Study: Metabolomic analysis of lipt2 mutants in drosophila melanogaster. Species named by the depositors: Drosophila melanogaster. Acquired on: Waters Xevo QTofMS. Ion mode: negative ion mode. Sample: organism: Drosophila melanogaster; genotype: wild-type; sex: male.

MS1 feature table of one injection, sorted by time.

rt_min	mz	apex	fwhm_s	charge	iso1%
7.31	120.037	4.1e0	8	-	-
7.33	240.974	1.0e1	10	-	-
7.34	125.040	3.0e0	10	-	-
7.36	188.971	1.2e1	15	-	-
7.37	128.956	8.1e0	6	-	-
7.39	157.988	4.1e0	7	-	-
7.39	87.048	3.0e0	5	-	-
7.43	125.040	3.0e0	10	-	-
7.45	128.005	5.1e0	4	-	-
7.46	175.100	1.0e1	6	-	-
7.47	299.011	9.1e0	6	-	-
7.47	111.023	4.9e0	3	-	-
7.48	129.094	5.1e0	6	-	-
7.50	89.022	1.0e1	11	-	-
7.51	61.021	3.0e0	8	-	-
7.52	188.974	9.8e0	6	-	-
7.55	306.980	2.0e0	6	-	-
7.59	170.836	4.1e0	4	-	-
7.60	128.006	4.1e0	6	-	-
7.61	144.974	6.1e0	6	-	-
7.64	60.017	7.7e0	8	-	-
7.64	70.944	6.1e0	4	-	-
7.65	154.085	6.1e0	6	-	-
7.65	219.004	5.1e0	4	-	-
7.65	192.957	3.0e0	4	-	-
7.68	118.919	4.1e0	3	-	-
7.68	226.947	3.0e0	6	-	-
7.70	116.971	5.1e0	15	-	-
7.70	179.056	3.0e0	6	-	-
7.71	182.970	5.1e0	8	-	-
7.73	89.028	7.0e0	4	-	-
7.73	121.026	4.1e0	8	-	-
7.75	103.036	3.0e0	5	-	-
7.76	242.965	7.1e0	6	-	-
7.76	143.073	6.1e0	5	-	-
7.78	60.019	9.1e0	6	-	-
7.80	102.960	3.0e0	7	-	-
7.82	188.969	1.1e1	4	-	-
7.82	192.956	5.1e0	6	-	-
7.85	89.027	1.0e1	5	-	-
7.85	61.017	2.0e0	5	-	-
7.86	284.992	5.1e0	3	-	-
7.87	593.618	5.1e0	5	-	-
7.89	143.074	4.1e0	6	-	-
7.90	128.958	7.8e0	3	-	-
7.90	154.084	7.2e0	5	-	-
7.90	105.017	5.1e0	5	-	-
7.90	172.834	5.1e0	5	-	-
7.93	127.998	1.2e1	4	-	-
8.00	60.016	1.0e1	8	-	-
8.00	61.021	3.0e0	13	-	-
8.02	105.021	4.1e0	10	-	-
8.03	188.970	1.1e1	4	-	-
8.03	170.838	4.1e0	4	-	-
8.04	129.013	4.1e0	2	-	-
8.06	154.087	5.1e0	8	-	-
8.07	96.968	6.1e0	5	-	-
8.08	70.947	4.1e0	5	-	-
8.08	299.999	3.0e0	5	-	-
8.09	102.955	4.1e0	4	-	-
8.10	172.100	6.0e0	4	-	-
8.10	225.076	5.1e0	5	-	-
8.11	100.934	3.0e0	5	-	-
8.15	170.085	4.1e0	4	-	-
8.16	128.005	7.1e0	6	-	-
8.16	125.043	4.1e0	13	-	-
8.18	166.977	6.1e0	5	-	-
8.20	89.026	7.1e0	13	-	-
8.21	201.027	7.1e0	6	-	-
8.22	72.944	4.1e0	3	-	-
8.24	111.083	8.1e0	13	-	-
8.25	120.037	4.1e0	5	-	-
8.25	483.966	3.0e0	4	-	-
8.29	188.976	1.3e1	6	-	-
8.29	170.079	1.3e1	6	-	-
8.29	61.017	3.0e0	4	-	-
8.30	129.058	6.1e0	4	-	-
8.30	144.069	4.1e0	6	-	-
8.31	96.966	5.9e0	7	-	-
8.32	91.005	4.1e0	4	-	-
8.32	114.057	3.0e0	4	-	-
8.35	535.896	4.1e0	6	-	-
8.36	299.014	8.1e0	4	-	-
8.36	144.976	5.1e0	8	-	-
8.36	154.092	4.1e0	7	-	-
8.36	73.030	4.1e0	8	-	-
8.37	145.086	6.1e0	7	-	-
8.38	505.971	8.1e0	9	-	-
8.39	276.846	1.0e1	5	-	-
8.42	87.049	5.2e0	5	-	-
8.43	170.083	1.4e1	2	-	-
8.44	105.021	7.1e0	3	-	-
8.45	240.973	1.0e1	8	-	-
8.46	78.960	3.0e0	3	-	-
8.48	143.029	5.1e0	5	-	-
8.49	442.010	7.1e0	3	-	-
8.50	244.960	4.1e0	5	-	-
8.51	506.977	1.1e1	7	1	27
8.52	89.025	1.0e1	14	-	-
8.52	191.018	5.1e0	11	-	-
8.53	142.020	1.5e1	17	-	-
8.53	171.069	5.1e0	7	-	-
8.53	70.944	3.0e0	6	-	-
8.53	111.025	3.0e0	4	-	-
8.56	157.995	6.1e0	4	-	-
8.56	105.022	4.1e0	6	-	-
8.56	156.066	2.0e0	6	-	-
8.57	116.969	3.0e0	8	-	-
8.58	188.969	1.3e1	7	-	-
8.58	91.007	6.1e0	4	-	-
8.58	114.057	3.0e0	4	-	-
8.59	299.006	1.0e1	8	-	-
8.60	505.976	9.1e0	7	-	-
8.60	158.992	9.1e0	3	-	-
8.60	155.069	8.4e0	8	-	-
8.62	60.020	1.1e1	4	-	-
8.63	209.007	6.1e0	3	-	-
8.63	105.017	6.1e0	5	-	-
8.63	182.987	4.1e0	10	-	-
8.64	547.965	7.1e0	6	-	-
8.64	94.928	2.0e0	8	-	-
8.70	158.992	8.1e0	2	-	-
8.71	128.005	4.4e0	8	-	-
8.71	91.001	4.1e0	8	-	-
8.71	73.030	2.0e0	6	-	-
8.72	218.009	1.1e1	7	-	-
8.72	170.085	4.1e0	6	-	-
8.72	99.048	2.0e0	8	-	-
8.73	61.017	4.1e0	6	-	-
8.76	244.158	5.1e0	5	-	-
8.76	220.997	4.1e0	5	-	-
8.79	201.028	9.1e0	4	-	-
8.79	120.037	5.1e0	10	-	-
8.79	114.062	2.0e0	6	-	-
8.80	157.086	8.1e0	6	-	-
8.81	87.046	7.2e0	6	-	-
8.81	159.062	5.1e0	5	-	-
8.84	547.944	7.1e0	4	-	-
8.84	623.905	4.1e0	6	-	-
8.84	240.131	3.0e0	6	-	-
8.85	544.954	1.5e1	10	-	-
8.85	100.935	4.1e0	6	-	-
8.86	525.451	1.6e1	7	-	-
8.86	482.960	6.1e0	6	-	-
8.86	205.028	4.1e0	6	-	-
8.87	78.960	1.4e1	4	-	-
8.88	60.019	7.0e0	5	-	-
8.88	118.916	6.1e0	7	-	-
8.88	789.458	6.1e0	7	-	-
8.88	116.925	3.0e0	6	-	-
8.91	143.029	6.1e0	6	-	-
8.91	117.013	5.0e0	4	-	-
8.91	133.010	4.1e0	8	-	-
8.92	558.900	1.2e1	6	1	33
8.92	169.051	8.1e0	6	-	-
8.92	605.985	4.8e0	6	-	-
8.93	532.945	1.3e1	12	-	-
8.94	565.931	1.5e1	7	-	-
8.94	549.960	1.2e1	4	-	-
8.95	590.957	4.1e0	6	-	-
8.97	173.084	5.1e0	5	-	-
8.98	604.951	8.1e0	6	-	-
8.98	78.961	5.1e0	7	-	-
8.98	811.420	2.0e0	6	-	-
8.99	170.831	9.1e0	6	-	-
8.99	244.959	4.1e0	4	-	-
8.99	550.955	2.0e0	6	-	-
9.00	157.083	1.0e1	6	-	-
9.00	168.844	7.9e0	5	-	-
9.00	529.971	6.1e0	4	-	-
9.01	197.810	1.3e1	6	-	-
9.01	543.422	5.1e0	3	-	-
9.01	260.105	4.0e0	4	-	-
9.04	264.139	4.1e0	4	-	-
9.04	515.552	2.0e0	4	-	-
9.05	218.005	1.3e1	5	-	-
9.08	111.083	3.0e0	4	-	-
9.15	188.974	1.3e1	11	-	-
9.16	240.967	8.1e0	4	-	-
9.19	157.086	8.1e0	6	-	-
9.19	89.027	6.1e0	8	-	-
9.19	91.003	5.1e0	9	-	-
9.20	142.019	1.4e1	6	-	-
9.20	116.971	3.0e0	7	-	-
9.21	218.008	1.5e1	3	-	-
9.21	220.992	5.1e0	6	-	-
9.21	104.951	4.1e0	4	-	-
9.21	191.024	2.0e0	6	-	-
9.22	155.069	9.5e0	13	-	-
9.27	102.954	8.2e0	6	-	-
9.27	299.999	2.0e0	5	-	-
9.28	157.996	7.1e0	6	-	-
9.29	128.960	7.8e0	6	-	-
9.33	60.020	8.1e0	17	-	-
9.33	101.019	2.0e0	6	-	-
9.34	99.045	3.0e0	6	-	-
9.36	164.923	2.0e0	5	-	-
9.37	157.084	7.1e0	6	-	-
9.37	121.032	3.0e0	13	-	-
9.39	120.031	4.1e0	6	-	-
9.40	116.971	4.1e0	6	-	-
9.41	223.018	5.1e0	5	-	-
9.43	87.046	5.1e0	6	-	-
9.47	128.957	1.1e1	9	-	-
9.49	188.971	1.4e1	5	-	-
9.53	143.771	2.0e0	6	-	-
9.54	61.016	3.0e0	10	-	-
9.56	299.005	5.1e0	6	-	-
9.56	506.984	3.0e0	4	-	-
9.60	128.963	1.2e1	3	-	-
9.60	96.969	6.1e0	6	-	-
9.61	142.018	1.5e1	8	-	-
9.61	155.073	8.0e0	9	-	-
9.62	170.080	4.1e0	6	-	-
9.62	72.939	3.0e0	8	-	-
9.62	103.031	3.0e0	4	-	-
9.63	102.957	7.1e0	11	-	-
9.63	128.011	6.1e0	4	-	-
9.64	60.016	1.0e1	13	-	-
9.69	89.024	8.2e0	27	-	-
9.69	155.068	7.1e0	6	-	-
9.70	188.975	1.3e1	8	-	-
9.70	157.996	5.1e0	5	-	-
9.71	87.042	5.8e0	5	-	-
9.74	91.003	6.1e0	11	-	-
9.74	99.040	2.0e0	6	-	-
9.78	219.004	5.1e0	6	-	-
9.79	209.005	5.1e0	6	-	-
9.83	101.025	2.0e0	7	-	-
9.84	172.832	3.0e0	6	-	-
9.85	158.987	1.0e1	8	-	-
9.86	240.965	1.1e1	10	-	-
9.86	96.968	5.1e0	6	-	-
9.89	128.963	1.1e1	6	-	-
9.89	164.923	2.0e0	6	-	-
9.91	116.974	5.1e0	6	-	-
9.93	129.981	3.0e0	6	-	-
9.97	201.024	7.6e0	11	-	-
9.97	154.083	4.1e0	6	-	-
9.97	96.041	3.0e0	5	-	-
9.98	187.006	6.1e0	3	-	-
9.99	60.019	8.1e0	13	-	-
9.99	228.161	3.0e0	9	-	-
10.02	128.958	1.3e1	10	-	-
10.05	218.005	1.1e1	6	-	-
10.05	505.990	9.1e0	6	-	-
10.05	72.941	3.0e0	6	-	-
10.06	91.002	7.1e0	6	-	-
10.06	242.970	5.1e0	4	-	-
10.09	313.211	9.1e0	4	-	-
10.12	174.956	7.1e0	5	-	-
10.12	116.968	5.1e0	4	-	-
10.14	158.092	3.0e0	2	-	-
10.16	244.968	3.0e0	7	-	-
10.17	102.956	7.5e0	6	-	-
10.17	101.026	3.0e0	3	-	-
10.19	201.028	7.1e0	4	-	-
10.19	154.085	6.1e0	5	-	-
10.20	113.988	4.1e0	7	-	-
10.21	115.076	9.1e0	15	-	-
10.21	314.985	4.1e0	7	-	-
10.23	318.867	7.1e0	4	-	-
10.23	219.004	4.1e0	11	-	-
10.26	128.008	7.1e0	6	-	-
10.30	218.006	1.4e1	11	-	-
10.30	242.959	5.1e0	8	-	-
10.30	111.083	2.0e0	11	-	-
10.31	155.069	1.4e1	7	-	-
10.31	299.004	9.1e0	8	-	-
10.32	169.046	4.1e0	6	-	-
10.33	87.043	4.1e0	6	-	-
10.34	158.993	1.0e1	9	-	-
10.34	125.040	5.1e0	6	-	-
10.35	114.058	3.0e0	4	-	-
10.37	192.957	3.0e0	5	-	-
10.38	188.973	1.4e1	15	-	-
10.38	219.014	4.1e0	8	-	-
10.39	158.987	1.2e1	18	-	-
10.39	105.021	6.1e0	12	-	-
10.39	60.012	6.1e0	6	-	-
10.40	135.044	6.1e0	7	-	-
10.42	179.055	3.0e0	6	-	-
10.45	61.017	2.0e0	7	-	-
10.47	99.046	3.0e0	9	-	-
10.48	101.024	1.0e1	7	-	-
10.51	60.017	8.5e0	13	-	-
10.51	157.084	5.1e0	15	-	-
10.52	223.019	9.1e0	6	-	-
10.52	59.783	2.0e0	6	-	-
10.53	128.959	1.5e1	15	-	-
10.53	87.046	6.1e0	10	-	-
10.53	105.013	5.1e0	4	-	-
10.53	169.052	3.0e0	8	-	-
10.53	256.951	2.0e0	8	-	-
10.55	242.136	1.1e1	4	-	-
10.55	91.002	8.1e0	5	-	-
10.55	206.986	3.0e0	6	-	-
10.55	121.032	3.0e0	7	-	-
10.56	89.027	9.1e0	9	-	-
10.59	218.010	1.3e1	6	-	-
10.59	103.034	4.1e0	3	-	-
10.59	208.997	3.0e0	4	-	-
10.61	201.027	8.1e0	4	-	-
10.61	102.956	6.1e0	9	-	-
10.65	157.084	5.1e0	15	-	-
10.68	143.026	7.5e0	8	-	-
10.68	382.540	7.1e0	4	-	-
10.68	155.065	6.1e0	5	-	-
10.72	546.068	5.1e0	5	-	-
10.75	557.058	3.0e0	5	-	-
10.81	89.025	1.0e1	8	-	-
10.82	186.114	4.1e0	8	-	-
10.82	105.021	3.0e0	3	-	-
10.83	284.983	2.0e0	6	-	-
10.84	89.022	9.1e0	11	-	-
10.87	155.069	1.1e1	7	-	-
10.89	157.079	7.1e0	8	-	-
10.89	104.955	3.0e0	6	-	-
10.89	121.024	3.0e0	8	-	-
10.90	89.029	7.1e0	3	-	-
10.91	157.992	7.1e0	10	-	-
10.91	111.083	3.0e0	12	-	-
10.91	129.050	2.0e0	4	-	-
10.93	128.959	1.1e1	9	-	-
10.94	60.016	1.0e1	10	-	-
10.94	91.006	6.5e0	15	-	-
10.94	102.959	5.1e0	8	-	-
10.96	156.106	3.0e0	6	-	-
10.97	228.162	3.0e0	6	-	-
11.03	60.019	6.1e0	4	-	-
11.03	118.935	3.0e0	4	-	-
11.04	87.043	6.1e0	6	-	-
11.05	59.563	3.0e0	4	-	-
11.07	128.955	1.5e1	5	-	-
11.07	89.029	1.0e1	8	-	-
11.08	61.022	3.3e0	11	-	-
11.09	188.972	1.0e1	8	-	-
11.09	157.085	7.1e0	17	-	-
11.09	121.033	4.1e0	6	-	-
11.11	89.022	8.1e0	20	-	-
11.12	157.992	5.1e0	6	-	-
11.14	87.047	5.8e0	8	-	-
11.16	383.291	1.4e1	9	-	-
11.16	158.992	6.1e0	5	-	-
11.17	128.007	7.0e0	13	-	-
11.18	96.968	8.1e0	4	-	-
11.19	125.042	8.1e0	4	-	-
11.22	143.022	7.5e0	8	-	-
11.23	60.020	7.1e0	7	-	-
11.23	830.105	5.1e0	3	-	-
11.24	142.112	2.0e0	7	-	-
11.29	116.967	4.1e0	6	-	-
11.30	898.398	1.0e1	3	2	120
11.30	121.029	4.1e0	8	-	-
11.30	60.084	3.0e0	3	-	-
11.33	155.073	8.9e0	24	-	-
11.33	105.021	5.7e0	8	-	-
11.33	104.952	2.0e0	6	-	-
11.35	128.961	1.0e1	6	-	-
11.35	143.024	6.7e0	11	-	-
11.35	129.005	4.9e0	4	-	-
11.36	120.038	3.0e0	5	-	-
11.37	105.018	5.1e0	7	-	-
11.38	284.993	3.0e0	4	-	-
11.40	128.957	1.2e1	8	-	-
11.40	91.003	7.5e0	15	-	-
11.40	87.047	4.1e0	9	-	-
11.43	168.990	1.0e1	11	-	-
11.44	128.002	8.2e0	4	-	-
11.45	156.105	3.0e0	6	-	-
11.50	218.009	8.1e0	7	-	-
11.50	157.996	5.1e0	8	-	-
11.51	201.023	5.1e0	6	-	-
11.51	61.020	3.0e0	6	-	-
11.52	104.949	4.1e0	6	-	-
11.53	202.116	7.1e0	8	-	-
11.53	116.971	6.1e0	8	-	-
11.54	89.024	1.2e1	37	-	-
11.54	96.957	4.1e0	6	-	-
11.54	135.047	3.0e0	6	-	-
11.56	223.024	5.8e0	6	-	-
11.57	155.076	8.9e0	6	-	-
11.57	99.046	3.0e0	5	-	-
11.57	73.025	2.0e0	5	-	-
11.59	130.945	4.1e0	6	-	-
11.60	60.012	6.1e0	6	-	-
11.61	179.056	4.2e0	4	-	-
11.61	244.969	3.0e0	3	-	-
11.63	128.959	1.0e1	6	-	-
11.63	218.014	4.1e0	6	-	-
11.63	224.119	2.0e0	5	-	-
11.65	104.951	6.1e0	4	-	-
11.66	114.051	3.3e0	6	-	-
11.67	61.017	3.0e0	6	-	-
11.68	157.089	7.7e0	9	-	-
11.71	91.007	7.1e0	7	-	-
11.72	201.117	3.5e0	6	-	-
11.75	171.112	4.1e0	7	-	-
11.75	158.116	2.0e0	6	-	-
11.78	105.022	4.1e0	4	-	-
